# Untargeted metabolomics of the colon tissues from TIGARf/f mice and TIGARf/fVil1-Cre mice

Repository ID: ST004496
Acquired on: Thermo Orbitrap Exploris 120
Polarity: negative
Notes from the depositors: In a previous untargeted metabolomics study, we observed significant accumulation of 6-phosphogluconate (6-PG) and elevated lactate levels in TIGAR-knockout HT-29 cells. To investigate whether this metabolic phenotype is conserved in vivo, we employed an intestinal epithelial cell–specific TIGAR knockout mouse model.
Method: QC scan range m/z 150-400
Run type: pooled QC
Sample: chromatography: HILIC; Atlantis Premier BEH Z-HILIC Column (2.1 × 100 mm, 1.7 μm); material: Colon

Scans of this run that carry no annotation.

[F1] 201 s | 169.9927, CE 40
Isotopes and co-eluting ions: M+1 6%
ions = [(165.2218, 100), (122.0810, 88), (132.4184, 85), (50.9890, 85), (75.7735, 78), (54.3622, 78), (55.5626, 71)]

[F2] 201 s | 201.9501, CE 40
ions = [(59.0139, 100), (61.9886, 42), (116.9282, 27), (135.0582, 26), (157.1262, 21)]

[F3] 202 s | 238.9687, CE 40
ions = [(203.0869, 100), (202.0788, 90), (201.0712, 33), (59.0141, 9), (202.0556, 7), (202.1029, 6), (223.0300, 4)]

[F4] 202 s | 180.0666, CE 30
ions = [(180.0670, 100), (62.1611, 88), (92.5856, 80), (163.0410, 73), (74.4059, 67), (136.6228, 63)]

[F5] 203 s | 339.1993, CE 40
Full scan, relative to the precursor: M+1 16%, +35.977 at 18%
ions = [(203.0869, 100), (202.0788, 96), (201.0714, 42), (339.1988, 14), (183.0125, 8), (92.9285, 7)]

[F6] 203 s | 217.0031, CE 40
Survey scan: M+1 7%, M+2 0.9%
ions = [(203.0869, 100), (202.0788, 90), (201.0717, 43), (59.0138, 19), (60.0173, 8)]

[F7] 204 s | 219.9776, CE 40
ions = [(202.0788, 100), (203.0871, 93), (201.0716, 35), (61.9884, 26), (202.1029, 6)]

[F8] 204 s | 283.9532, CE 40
ions = [(203.0868, 100), (202.0788, 100), (201.0716, 34), (61.9884, 8)]

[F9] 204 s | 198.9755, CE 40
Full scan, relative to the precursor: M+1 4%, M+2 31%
ions = [(64.9162, 100), (193.2923, 80), (93.0188, 74), (94.3259, 74), (112.9311, 72), (60.1955, 72), (77.6439, 71), (52.8163, 67), (73.1686, 64)]

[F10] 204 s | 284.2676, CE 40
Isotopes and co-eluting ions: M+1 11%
ions = [(203.0871, 100), (202.0788, 84), (201.0717, 42), (284.2685, 11), (61.9885, 8)]

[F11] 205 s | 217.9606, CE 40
ions = [(203.0870, 100), (202.0788, 94), (201.0713, 40), (59.0139, 16), (60.0173, 5), (158.9466, 5), (175.9962, 4)]

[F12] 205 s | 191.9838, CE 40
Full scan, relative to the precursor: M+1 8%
ions = [(50.0729, 100), (59.4406, 91), (184.6439, 90), (55.1631, 88), (73.5965, 86), (89.7617, 82)]

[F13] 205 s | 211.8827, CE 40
ions = [(203.0870, 100), (202.0788, 96), (201.0712, 38), (126.9051, 25), (64.9705, 5)]

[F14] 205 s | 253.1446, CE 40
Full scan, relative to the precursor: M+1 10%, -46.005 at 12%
ions = [(203.0871, 100), (202.0788, 82), (201.0713, 35), (203.0510, 4)]

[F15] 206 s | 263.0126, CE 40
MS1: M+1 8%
ions = [(202.0788, 100), (203.0873, 93), (201.0715, 39), (59.0139, 7)]

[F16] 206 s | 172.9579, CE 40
ions = [(108.9907, 100), (156.9442, 82), (131.5097, 67), (63.3424, 64), (88.4511, 61)]

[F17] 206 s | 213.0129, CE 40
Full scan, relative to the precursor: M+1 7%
ions = [(203.0869, 100), (202.0788, 95), (201.0712, 41), (61.9885, 22), (128.0357, 10)]

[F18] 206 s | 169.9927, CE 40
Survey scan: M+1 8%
ions = [(58.5411, 100), (59.6252, 97), (69.8958, 92), (84.8291, 85), (82.3971, 84), (69.6792, 83), (128.3474, 75)]

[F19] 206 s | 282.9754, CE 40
ions = [(203.0867, 100), (202.0788, 93), (201.0715, 39), (59.0138, 6), (202.1030, 5), (118.9696, 4)]

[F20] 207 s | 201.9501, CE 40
ions = [(59.0139, 100), (61.9885, 52), (116.9289, 41)]

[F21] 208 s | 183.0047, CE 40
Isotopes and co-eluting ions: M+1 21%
ions = [(183.0052, 100), (183.1384, 40)]

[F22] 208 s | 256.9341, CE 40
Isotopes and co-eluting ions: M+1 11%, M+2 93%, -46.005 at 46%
ions = [(202.0788, 100), (203.0870, 98), (201.0717, 42), (92.9282, 11)]

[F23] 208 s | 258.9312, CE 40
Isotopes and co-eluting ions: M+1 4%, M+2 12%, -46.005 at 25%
ions = [(203.0870, 100), (202.0788, 89), (201.0717, 38), (94.9254, 8)]

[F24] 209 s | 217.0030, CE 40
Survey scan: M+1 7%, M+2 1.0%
ions = [(203.0872, 100), (202.0788, 97), (201.0713, 36), (59.0140, 9), (60.0174, 4)]

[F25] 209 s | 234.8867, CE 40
ions = [(203.0872, 100), (202.0788, 91), (59.0139, 69), (201.0718, 35)]

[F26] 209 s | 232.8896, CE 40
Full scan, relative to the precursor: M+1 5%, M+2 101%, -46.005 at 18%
ions = [(202.0788, 100), (203.0874, 93), (201.0718, 41), (92.9285, 10), (59.0140, 4)]

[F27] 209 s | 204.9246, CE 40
ions = [(203.0872, 100), (202.0788, 97), (201.0712, 45), (61.9886, 14)]

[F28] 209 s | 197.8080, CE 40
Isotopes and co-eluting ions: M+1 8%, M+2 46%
ions = [(162.8393, 100), (197.8082, 71), (160.8423, 38)]

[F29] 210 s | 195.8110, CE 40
ions = [(160.8423, 100), (195.8112, 47), (61.9885, 11), (177.8951, 9), (149.8593, 7)]

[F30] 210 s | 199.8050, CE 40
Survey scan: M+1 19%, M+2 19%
ions = [(162.8392, 100), (164.8364, 97), (199.8053, 88)]

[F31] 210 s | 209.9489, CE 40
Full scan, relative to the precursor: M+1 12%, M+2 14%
ions = [(61.9884, 100), (209.9493, 30), (203.0872, 6), (202.0788, 5)]

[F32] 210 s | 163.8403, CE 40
ions = [(163.8403, 100), (163.8968, 1)]

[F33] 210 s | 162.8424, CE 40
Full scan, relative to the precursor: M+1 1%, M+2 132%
ions = [(162.8424, 100), (127.8738, 1)]

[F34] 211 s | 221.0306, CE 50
ions = [(202.0788, 100), (203.0872, 96), (201.0715, 46), (178.9838, 12), (61.9885, 7)]

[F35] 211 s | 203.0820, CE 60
ions = [(201.0714, 100), (165.8371, 61), (167.8344, 60), (59.0139, 9), (57.9849, 5)]

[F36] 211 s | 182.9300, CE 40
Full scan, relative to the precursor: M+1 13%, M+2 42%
ions = [(61.9884, 100), (182.9302, 31)]

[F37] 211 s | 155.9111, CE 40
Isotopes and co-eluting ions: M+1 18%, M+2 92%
ions = [(61.9884, 100), (155.9112, 52)]

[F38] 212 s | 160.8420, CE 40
ions = [(116.9286, 100), (160.8422, 99), (142.9250, 18), (118.0159, 10), (66.0097, 9), (145.0278, 7)]

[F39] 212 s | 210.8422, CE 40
ions = [(61.9884, 100), (202.0788, 22), (203.0871, 21), (92.9281, 11), (94.9251, 9), (201.0713, 9)]

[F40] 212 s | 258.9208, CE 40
ions = [(202.0788, 100), (203.0872, 96), (201.0715, 38), (214.9142, 27), (240.9106, 15), (258.9213, 10), (240.8721, 8), (180.8593, 8)]

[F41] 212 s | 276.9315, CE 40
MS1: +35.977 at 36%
ions = [(202.0788, 100), (203.0872, 94), (201.0716, 44), (276.9320, 6)]

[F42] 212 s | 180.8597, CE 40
ions = [(180.8595, 100), (61.9884, 62), (99.0139, 39), (54.2998, 39), (118.2911, 39)]

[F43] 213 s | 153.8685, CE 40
ions = [(153.8685, 100), (65.7706, 17), (70.2360, 16), (74.0625, 15), (65.7920, 15)]

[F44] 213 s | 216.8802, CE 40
ions = [(59.0139, 100), (203.0871, 69), (202.0788, 63), (201.0718, 26), (174.9927, 26)]

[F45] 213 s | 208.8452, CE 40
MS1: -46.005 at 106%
ions = [(203.0872, 100), (202.0788, 86), (201.0714, 43), (92.9280, 6)]

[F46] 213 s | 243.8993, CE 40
ions = [(202.0788, 100), (203.0872, 99), (201.0717, 48)]

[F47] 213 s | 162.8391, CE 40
ions = [(61.9890, 100), (115.6020, 92), (55.3024, 85), (143.3797, 79), (52.7271, 78)]

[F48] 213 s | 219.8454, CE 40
ions = [(202.0788, 100), (203.0874, 93), (201.0716, 44), (61.9884, 12), (202.9783, 5), (201.0935, 4)]

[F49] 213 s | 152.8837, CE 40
ions = [(73.4165, 100), (61.2770, 91), (132.7667, 89), (86.7560, 80)]

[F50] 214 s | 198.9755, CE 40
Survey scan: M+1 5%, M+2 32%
ions = [(107.5719, 100), (163.0082, 83), (118.4253, 81), (147.7796, 78)]

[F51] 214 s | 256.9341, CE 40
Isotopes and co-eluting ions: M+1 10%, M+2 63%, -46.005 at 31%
ions = [(202.0788, 100), (203.0873, 99), (201.0718, 46), (92.9281, 6), (202.9769, 5), (238.9480, 4)]
